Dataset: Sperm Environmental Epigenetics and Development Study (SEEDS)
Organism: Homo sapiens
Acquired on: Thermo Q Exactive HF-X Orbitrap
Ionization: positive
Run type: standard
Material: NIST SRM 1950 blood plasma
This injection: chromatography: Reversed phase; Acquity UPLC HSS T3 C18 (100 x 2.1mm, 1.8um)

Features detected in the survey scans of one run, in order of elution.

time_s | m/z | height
42 | 134.081 | 3.1e6
42 | 83.060 | 2.8e6
42 | 89.060 | 2.4e6
42 | 119.034 | 2.3e6
42 | 117.055 | 2.1e6
42 | 105.074 | 1.8e6
42 | 113.023 | 1.2e6
42 | 274.091 | 1.0e6
42 | 159.027 | 8.2e5
42 | 127.050 | 7.3e5
42 | 233.982 | 3.6e5
42 | 272.963 | 2.9e5
42 | 116.106 | 2.7e5
42 | 136.076 | 2.5e5
43 | 75.044 | 1.0e7
43 | 177.007 | 6.7e6
43 | 141.066 | 4.6e6
43 | 205.082 | 4.0e6
43 | 162.076 | 3.9e6
43 | 157.061 | 3.5e6
43 | 94.065 | 3.3e6
43 | 144.101 | 3.1e6
43 | 192.979 | 2.8e6
43 | 144.066 | 1.6e6
43 | 74.096 | 1.5e6
43 | 126.924 | 7.8e5
43 | 284.080 | 7.4e5
43 | 292.103 | 4.0e5
44 | 118.075 | 8.2e6
44 | 102.970 | 7.2e6
44 | 173.042 | 4.2e6
44 | 129.016 | 2.9e6
44 | 133.050 | 2.9e6
44 | 142.939 | 1.4e6
44 | 148.039 | 1.2e6
44 | 204.087 | 1.2e6
44 | 98.060 | 8.2e5
44 | 186.076 | 6.4e5
44 | 71.049 | 6.0e5
44 | 122.930 | 4.2e5
44 | 135.117 | 3.6e5
44 | 142.050 | 3.2e5
44 | 127.087 | 3.0e5
44 | 107.086 | 2.5e5
44 | 113.096 | 2.5e5
44 | 134.071 | 1.9e5
46 | 120.981 | 8.6e6
46 | 165.076 | 4.0e6
46 | 111.044 | 3.2e6
46 | 147.065 | 3.0e6
46 | 302.019 | 2.3e6
46 | 166.084 | 2.1e6
46 | 148.097 | 2.1e6
46 | 123.044 | 2.1e6
46 | 83.049 | 2.1e6
46 | 282.118 | 1.9e6
46 | 143.034 | 1.8e6
46 | 143.082 | 1.7e6
46 | 367.991 | 1.5e6
46 | 365.105 | 1.3e6
46 | 126.055 | 1.2e6
46 | 189.087 | 1.1e6
46 | 161.045 | 1.0e6
46 | 344.014 | 8.9e5
46 | 324.001 | 6.3e5
46 | 139.038 | 4.6e5
46 | 266.123 | 3.6e5
46 | 131.070 | 3.4e5
46 | 177.041 | 3.4e5
46 | 226.060 | 2.8e5
46 | 95.060 | 2.4e5
47 | 229.118 | 1.0e7
47 | 186.113 | 9.5e6
47 | 132.066 | 2.0e6
47 | 128.071 | 1.9e6
47 | 235.092 | 1.7e6
47 | 110.060 | 1.5e6
47 | 131.118 | 1.4e6
47 | 202.082 | 1.2e6
47 | 358.996 | 1.2e6
47 | 310.113 | 1.1e6
47 | 159.063 | 1.0e6
47 | 88.112 | 1.0e6
47 | 259.092 | 7.6e5
47 | 96.044 | 6.9e5
47 | 369.041 | 6.3e5
47 | 162.991 | 5.9e5
47 | 156.102 | 5.7e5
47 | 157.048 | 4.2e5
47 | 112.076 | 4.2e5
47 | 154.956 | 4.0e5
47 | 158.976 | 2.9e5
47 | 142.937 | 2.8e5
48 | 371.020 | 2.7e6
48 | 129.055 | 1.3e6
48 | 140.940 | 9.2e5
48 | 393.002 | 6.9e5
48 | 152.071 | 3.7e5
48 | 194.118 | 2.2e5
48 | 190.953 | 2.0e5
